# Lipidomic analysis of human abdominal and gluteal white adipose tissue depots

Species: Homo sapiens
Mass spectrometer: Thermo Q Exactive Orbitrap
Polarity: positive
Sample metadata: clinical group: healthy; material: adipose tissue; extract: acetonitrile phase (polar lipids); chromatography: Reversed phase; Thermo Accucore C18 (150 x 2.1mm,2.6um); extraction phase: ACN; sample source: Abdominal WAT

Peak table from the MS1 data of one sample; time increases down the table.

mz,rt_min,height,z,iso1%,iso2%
360.3283,1.11,5.4e5,-,-,-
400.2487,1.11,5.3e5,-,-,-
417.3017,1.11,5.0e5,2,41,-
439.8168,1.11,4.9e5,-,-,-
461.3276,1.11,4.6e5,2,70,-
439.3147,1.11,4.2e5,-,-,-
483.3417,1.11,3.8e5,-,-,-
266.1748,1.11,3.3e5,-,-,-
311.2219,1.11,3.2e5,-,-,-
300.2710,1.11,3.0e5,-,-,-
860.5951,1.11,3.0e5,-,-,-
293.2116,1.11,2.9e5,-,-,-
356.2800,1.11,2.8e5,-,-,-
270.2151,1.11,2.5e5,-,-,-
335.2208,1.11,2.5e5,-,-,-
362.3073,1.11,2.4e5,-,-,-
311.1848,1.11,2.3e5,-,-,-
376.2700,1.11,2.2e5,-,-,-
265.1802,1.11,2.1e5,-,-,-
884.5767,1.11,2.1e5,-,-,-
386.2907,1.11,2.0e5,-,-,-
285.2062,1.11,2.0e5,-,-,-
360.2751,1.11,1.9e5,-,-,-
521.3193,1.11,1.9e5,-,-,-
262.8885,1.11,1.9e5,-,-,-
406.7865,1.11,1.8e5,-,-,-
375.7675,1.11,1.8e5,-,-,-
498.2992,1.15,5.2e5,-,-,-
251.2008,1.15,3.5e5,-,-,-
362.2886,1.15,2.6e5,-,-,-
253.2167,1.15,2.2e5,-,-,-
278.8939,1.15,2.1e5,-,-,-
768.5381,1.15,1.6e5,-,-,-
291.1948,1.15,1.5e5,-,-,-
299.2223,1.15,1.5e5,-,-,-
344.2435,1.15,1.4e5,-,-,-
373.9004,1.15,1.1e5,-,-,-
314.2693,1.20,5.4e5,1,31,98
361.2351,1.20,3.0e5,-,-,-
448.2912,1.20,2.0e5,-,-,-
370.2958,1.20,1.5e5,-,-,-
316.2851,1.24,5.2e5,-,-,-
321.2430,1.24,4.8e5,-,-,-
295.2274,1.24,4.5e5,-,-,-
290.2836,1.24,2.8e5,-,-,-
384.3116,1.24,2.6e5,-,-,-
407.3490,1.24,2.6e5,-,-,-
258.2794,1.24,1.7e5,-,-,-
339.2531,1.24,1.3e5,-,-,-
343.2960,1.29,4.2e5,-,-,-
286.3108,1.29,3.3e5,-,-,-
338.2477,1.29,2.7e5,-,-,-
271.1698,1.29,2.0e5,-,-,-
344.2798,1.29,1.6e5,-,-,-
313.2377,1.29,1.6e5,-,-,-
285.1852,1.29,1.1e5,-,-,-
270.3162,1.29,8.8e4,-,-,-
306.2432,1.29,6.2e4,-,-,-
297.2430,1.33,5.0e5,1,17,-
325.2013,1.33,4.0e5,-,-,-
392.3531,1.33,2.6e5,-,-,-
341.2693,1.33,1.7e5,-,-,-
370.2592,1.33,1.4e5,-,-,-
330.3009,1.33,9.8e4,-,-,-
341.2331,1.33,9.2e4,-,-,-
358.2595,1.33,8.8e4,-,-,-
286.9493,1.33,5.0e4,-,-,-
314.2330,1.33,5.0e4,-,-,-
253.1804,1.38,3.9e5,-,-,-
414.2857,1.38,3.3e5,-,-,-
283.2274,1.38,3.2e5,1,17,-
391.2100,1.38,3.1e5,-,-,-
358.2958,1.38,1.9e5,-,-,-
305.2099,1.38,1.6e5,-,-,-
386.2542,1.38,1.6e5,-,-,-
385.3171,1.38,1.5e5,-,-,-
323.2214,1.38,1.2e5,-,-,-
790.5896,1.38,9.4e4,-,-,-
251.1648,1.38,5.7e4,-,-,-
376.3066,1.42,3.7e5,1,23,-
360.3116,1.42,2.4e5,-,-,-
332.2801,1.42,2.0e5,-,-,-
382.3171,1.42,2.0e5,-,-,-
337.2364,1.42,1.7e5,-,-,-
277.2166,1.42,1.2e5,-,-,-
453.3264,1.42,1.0e5,-,-,-
307.2265,1.42,9.7e4,-,-,-
418.8810,1.42,9.2e4,-,-,-
253.1628,1.42,7.7e4,-,-,-
404.3382,1.42,7.4e4,-,-,-
344.3166,1.42,7.3e4,-,-,-
348.2388,1.47,3.0e5,-,-,-
309.2061,1.47,1.8e5,-,-,-
309.2426,1.47,1.2e5,-,-,-
352.3220,1.47,7.7e4,-,-,-
315.1364,1.51,4.9e5,-,-,-
336.2537,1.51,8.5e4,-,-,-
282.9056,1.51,6.2e4,-,-,-
428.3381,1.51,4.7e4,-,-,-
343.1548,1.56,4.7e5,-,-,-
362.8665,1.56,1.9e5,-,-,-
351.2533,1.56,1.4e5,-,-,-
339.2170,1.56,9.9e4,-,-,-
420.8251,1.56,6.0e4,-,-,-
286.2747,1.56,6.0e4,-,-,-
654.5685,1.56,4.1e4,-,-,-
265.2169,1.60,2.7e5,-,-,-
293.1755,1.60,2.4e5,-,-,-
319.2256,1.60,1.2e5,-,-,-
384.3480,1.60,1.1e5,-,-,-
268.1994,1.60,9.0e4,-,-,-
586.5421,1.60,4.0e4,-,-,-
342.3009,1.65,2.3e5,-,-,-
353.2693,1.65,1.7e5,-,-,-
648.3866,1.65,1.1e5,-,-,-
390.3223,1.65,9.4e4,-,-,-
294.2433,1.65,8.0e4,-,-,-
311.8692,1.65,7.0e4,-,-,-
400.3429,1.65,6.4e4,-,-,-
346.3132,1.69,5.5e5,1,23,-
310.2361,1.69,5.2e5,-,-,-
616.1781,1.69,2.5e5,1,47,-
398.3273,1.69,1.4e5,-,-,-
350.8932,1.69,1.3e5,-,-,-
425.1356,1.69,1.2e5,-,-,-
477.0975,1.69,1.0e5,-,-,-
499.0796,1.69,9.0e4,-,-,-
478.3519,1.69,9.0e4,-,-,-
304.8961,1.69,7.7e4,-,-,-
442.1257,1.69,7.2e4,-,-,-
261.2219,1.69,5.7e4,-,-,-
424.8374,1.69,4.8e4,-,-,-
328.2573,1.69,4.4e4,-,-,-
502.4117,1.69,4.3e4,-,-,-
269.2482,1.74,2.6e5,-,-,-
616.4646,1.74,2.3e5,-,-,-
302.2703,1.74,1.6e5,-,-,-
311.2586,1.74,1.5e5,-,-,-
298.2748,1.74,8.5e4,-,-,-
314.3059,1.74,7.9e4,-,-,-
323.2587,1.74,7.3e4,-,-,-
291.2317,1.74,6.1e4,-,-,-
493.1233,1.74,6.0e4,-,-,-
363.8711,1.74,4.3e4,-,-,-
254.1394,1.74,4.1e4,-,-,-
572.4380,1.78,3.1e5,-,-,-
528.4119,1.82,3.8e5,-,-,-
328.3216,1.82,1.9e5,-,-,-
280.2642,1.82,1.8e5,-,-,-
320.2568,1.82,1.3e5,-,-,-
542.3255,1.82,8.2e4,-,-,-
362.3273,1.82,7.3e4,-,-,-
435.8713,1.82,4.1e4,-,-,-
347.2562,1.82,4.0e4,-,-,-
484.3858,1.87,4.1e5,-,-,-
468.3909,1.87,4.0e5,-,-,-
314.3424,1.87,4.0e5,-,-,-
460.2950,1.87,2.8e5,-,-,-
296.2593,1.87,2.7e5,-,-,-
504.3215,1.87,2.4e5,-,-,-
548.3479,1.87,2.4e5,-,-,-
415.3905,1.87,2.0e5,-,-,-
453.3473,1.87,2.0e5,-,-,-
372.3116,1.87,1.7e5,-,-,-
532.3859,1.87,9.7e4,-,-,-
337.2744,1.87,7.3e4,-,-,-
363.3111,1.87,7.0e4,-,-,-
456.3351,1.87,6.2e4,-,-,-
425.3675,1.87,4.3e4,-,-,-
352.3218,1.87,4.1e4,-,-,-
682.6000,1.87,3.7e4,-,-,-
371.3276,1.91,2.7e5,-,-,-
255.2325,1.91,2.0e5,-,-,-
305.9128,1.91,1.3e5,-,-,-
488.3597,1.91,1.2e5,-,-,-
374.3274,1.91,1.2e5,-,-,-
486.8688,1.91,6.9e4,-,-,-
369.3008,1.91,5.6e4,-,-,-
367.2852,1.91,5.0e4,-,-,-
270.2797,1.91,4.9e4,-,-,-
273.1856,1.96,4.6e5,-,-,-
440.3596,1.96,4.3e5,-,-,-
444.3331,1.96,9.0e4,-,-,-
366.3012,1.96,7.0e4,-,-,-
333.2411,1.96,5.5e4,-,-,-
412.3429,1.96,3.9e4,-,-,-
396.3331,2.00,4.2e5,-,-,-
370.2961,2.00,1.7e5,-,-,-
340.2852,2.00,7.9e4,-,-,-
904.6218,2.00,3.8e4,-,-,-
498.4015,2.04,3.4e5,-,-,-
352.3067,2.04,3.2e5,-,-,-
335.2800,2.04,2.0e5,-,-,-
718.5331,2.04,1.3e5,-,-,-
386.3274,2.04,9.3e4,-,-,-
379.8567,2.04,6.6e4,-,-,-
305.2476,2.04,5.3e4,-,-,-
510.3915,2.04,4.2e4,-,-,-
414.1839,2.09,2.3e5,-,-,-
674.5069,2.09,1.8e5,-,-,-
316.3218,2.09,1.7e5,-,-,-
370.3326,2.09,1.2e5,-,-,-
468.3100,2.09,1.1e5,-,-,-
491.1132,2.09,7.9e4,-,-,-
454.3752,2.13,3.7e5,1,27,-
305.2694,2.13,3.1e5,-,-,-
630.4807,2.13,2.2e5,-,-,-
766.5335,2.13,1.2e5,-,-,-
396.2754,2.13,9.5e4,-,-,-
513.0959,2.13,5.1e4,-,-,-
507.1392,2.13,3.7e4,-,-,-
395.7907,2.13,3.5e4,-,-,-
291.2537,2.18,5.5e5,1,17,-
308.2803,2.18,3.8e5,-,-,-
722.5071,2.18,3.2e5,1,48,-
586.4538,2.18,2.7e5,-,-,-
322.2959,2.18,2.1e5,-,-,-
568.3417,2.18,8.9e4,-,-,-
439.1514,2.18,8.1e4,-,-,-
367.2103,2.18,5.5e4,-,-,-
456.1420,2.18,5.0e4,-,-,-
783.4069,2.22,4.7e5,1,49,-
806.4816,2.22,1.8e5,-,-,-
463.3441,2.22,1.7e5,-,-,-
354.3376,2.22,1.3e5,-,-,-
293.1748,2.22,4.0e4,-,-,-
542.4278,2.27,3.7e5,1,28,-
494.3257,2.27,2.4e5,1,28,-
376.2703,2.27,2.0e5,-,-,-
441.3314,2.27,1.5e5,-,-,-
580.4166,2.27,7.7e4,2,63,-
292.2851,2.27,6.8e4,-,-,-
624.4422,2.27,5.7e4,-,-,-
586.5423,2.27,4.2e4,-,-,-
284.9086,2.27,3.9e4,-,-,-
446.3488,2.27,3.6e4,-,-,-
328.2572,2.27,3.4e4,-,-,-
852.5707,2.31,1.8e5,-,-,-
636.3857,2.31,1.1e5,-,-,-
499.4048,2.31,1.0e5,-,-,-
363.2512,2.31,8.4e4,-,-,-
314.3060,2.31,4.0e4,-,-,-
762.4554,2.35,4.8e5,1,41,-
808.5435,2.35,3.5e5,-,-,-
767.4118,2.35,3.2e5,1,47,-
790.4868,2.35,1.8e5,-,-,-
529.3838,2.35,1.7e5,-,-,-
419.3175,2.35,1.5e5,-,-,-
820.6013,2.35,1.5e5,-,-,-
764.5172,2.40,3.3e5,-,-,-
776.5748,2.40,3.0e5,1,41,-
507.3706,2.40,1.7e5,-,-,-
372.3483,2.40,1.4e5,-,-,-
325.2743,2.40,8.4e4,-,-,-
558.9055,2.40,6.0e4,-,-,-
345.2644,2.40,3.9e4,-,-,-
428.3749,2.40,3.4e4,-,-,-
732.5487,2.44,5.1e5,1,36,-
410.3487,2.44,2.6e5,-,-,-
485.3584,2.44,1.7e5,-,-,-
287.2224,2.44,1.6e5,-,-,-
332.2803,2.44,1.2e5,-,-,-
281.2958,2.49,4.2e5,-,-,-
720.4909,2.49,2.8e5,-,-,-
369.2839,2.49,1.9e5,-,-,-
463.3441,2.49,1.8e5,2,55,-
282.2798,2.49,1.4e5,-,-,-
542.3231,2.49,8.3e4,-,-,-
602.4287,2.49,7.8e4,2,55,-
323.2223,2.49,6.9e4,-,-,-
324.2903,2.53,1.6e5,-,-,-
366.3222,2.53,1.4e5,-,-,-
486.3801,2.53,1.2e5,-,-,-
441.8320,2.53,1.0e5,-,-,-
349.2956,2.53,8.0e4,-,-,-
293.1967,2.53,7.9e4,-,-,-
293.2481,2.53,7.4e4,-,-,-
564.3603,2.53,4.4e4,-,-,-
397.2959,2.57,2.5e5,-,-,-
374.3636,2.57,2.2e5,-,-,-
339.2901,2.57,2.0e5,-,-,-
676.4648,2.57,1.6e5,-,-,-
412.3795,2.57,1.2e5,-,-,-
511.3046,2.57,1.1e5,-,-,-
536.3911,2.57,9.9e4,2,68,-
861.5996,2.57,3.6e4,-,-,-
601.5244,2.57,3.4e4,-,-,-
478.2942,2.62,3.9e5,1,26,-
482.3257,2.62,3.4e5,-,-,-
776.5746,2.62,3.2e5,-,-,-
319.2850,2.62,2.9e5,1,18,-
438.3225,2.62,2.8e5,-,-,-
758.4969,2.62,1.9e5,-,-,-
442.3536,2.62,1.6e5,-,-,-
514.3777,2.62,1.5e5,2,58,-
271.1546,2.62,6.5e4,-,-,-
337.3151,2.62,5.8e4,-,-,-
316.2854,2.66,2.4e5,-,-,-
385.1791,2.66,1.3e5,-,-,-
492.3652,2.66,1.3e5,2,69,-
384.3115,2.66,1.2e5,-,-,-
613.4270,2.66,1.0e5,-,-,-
307.1909,2.66,7.6e4,-,-,-
604.4438,2.66,6.3e4,-,-,-
358.1512,2.66,4.6e4,-,-,-
375.2514,2.71,2.9e5,-,-,-
331.2249,2.71,1.7e5,-,-,-
285.2431,2.71,7.6e4,-,-,-
297.2068,2.71,7.5e4,-,-,-
560.4174,2.71,6.9e4,-,-,-
442.3351,2.71,6.6e4,-,-,-
470.3517,2.75,1.9e5,-,-,-
311.2952,2.75,1.4e5,-,-,-
326.2696,2.75,1.0e5,-,-,-
342.3738,2.80,4.0e5,-,-,-
443.4218,2.80,3.9e5,1,31,-
645.4987,2.80,3.3e5,-,-,-
744.4459,2.80,2.5e5,-,-,-
749.4009,2.80,2.3e5,-,-,-
253.1804,2.80,2.1e5,-,-,-
448.3391,2.80,1.9e5,2,62,-
760.4755,2.80,1.8e5,-,-,-
427.2468,2.80,1.1e5,-,-,-
450.3222,2.80,1.0e5,-,-,-
878.6427,2.80,9.7e4,-,-,-
544.3860,2.80,7.9e4,-,-,-
476.3079,2.80,6.4e4,-,-,-
396.3682,2.80,6.0e4,-,-,-
391.8301,2.80,5.6e4,-,-,-
774.5497,2.80,3.5e4,-,-,-
732.4446,2.84,2.1e5,1,39,-
834.6164,2.84,1.8e5,1,37,-
426.3251,2.84,1.7e5,2,50,-
350.3061,2.84,1.1e5,-,-,-
546.3573,2.84,1.1e5,-,-,-
472.3646,2.84,7.5e4,-,-,-
436.3432,2.84,4.3e4,-,-,-
327.2023,2.84,4.0e4,-,-,-
576.3791,2.88,1.4e5,-,-,-
270.2797,2.88,9.4e4,-,-,-
492.8857,2.88,9.3e4,-,-,-
497.4252,2.88,7.6e4,-,-,-
541.4515,2.88,5.9e4,-,-,-
315.2729,2.88,4.2e4,-,-,-
557.4466,2.93,5.2e5,-,-,-
400.3431,2.93,5.0e5,1,23,-
790.5901,2.93,3.9e5,1,39,-
408.2308,2.93,3.9e5,1,25,-
728.4502,2.93,2.6e5,-,-,-
407.3377,2.93,1.8e5,-,-,-
733.4053,2.93,1.5e5,-,-,-
429.3199,2.93,1.1e5,-,-,-
645.9688,2.93,6.4e4,-,-,-
453.3991,2.93,6.4e4,-,-,-
268.2125,2.93,5.5e4,-,-,-
272.1862,2.93,5.1e4,-,-,-
296.2309,2.93,4.7e4,-,-,-
414.3587,2.93,4.6e4,-,-,-
295.2637,2.93,3.7e4,-,-,-
382.8379,2.93,3.5e4,-,-,-
259.1697,2.97,4.3e5,-,-,-
346.3323,2.97,2.8e5,-,-,-
400.1823,2.97,1.5e5,-,-,-
290.8671,2.97,8.0e4,-,-,-
272.9451,2.97,6.0e4,-,-,-
294.9396,2.97,5.8e4,-,-,-
374.0639,2.97,5.1e4,-,-,-
363.3111,3.02,3.4e5,-,-,-
384.3479,3.02,1.1e5,-,-,-
409.3727,3.02,4.7e4,-,-,-
426.3585,3.06,3.9e5,-,-,-
399.3589,3.06,1.6e5,-,-,-
428.3751,3.06,1.1e5,-,-,-
299.1108,3.06,9.5e4,-,-,-
298.2748,3.06,9.3e4,-,-,-
368.8835,3.11,1.0e5,-,-,-
441.8882,3.11,9.1e4,-,-,-
452.3384,3.11,6.0e4,-,-,-
560.8731,3.11,5.7e4,-,-,-
345.2643,3.11,4.0e4,-,-,-
395.4003,3.15,4.0e5,-,-,-
333.3005,3.15,3.9e5,1,27,-
328.3580,3.15,2.8e5,1,22,-
284.8705,3.15,1.6e5,-,-,-
360.3631,3.15,1.5e5,-,-,-
378.3585,3.15,1.3e5,-,-,-
640.3943,3.15,1.2e5,-,-,-
583.3788,3.15,9.6e4,-,-,-
297.2794,3.15,6.6e4,-,-,-
263.2375,3.15,6.6e4,-,-,-
385.8736,3.15,6.5e4,-,-,-
431.8589,3.15,5.4e4,-,-,-
498.8431,3.15,4.8e4,-,-,-
634.4539,3.15,4.7e4,-,-,-
442.1258,3.15,4.7e4,-,-,-
585.4776,3.15,4.0e4,-,-,-
289.2742,3.20,3.7e5,1,16,-
749.4016,3.20,2.2e5,-,-,-
744.4457,3.20,1.8e5,-,-,-
411.1727,3.20,1.4e5,-,-,-
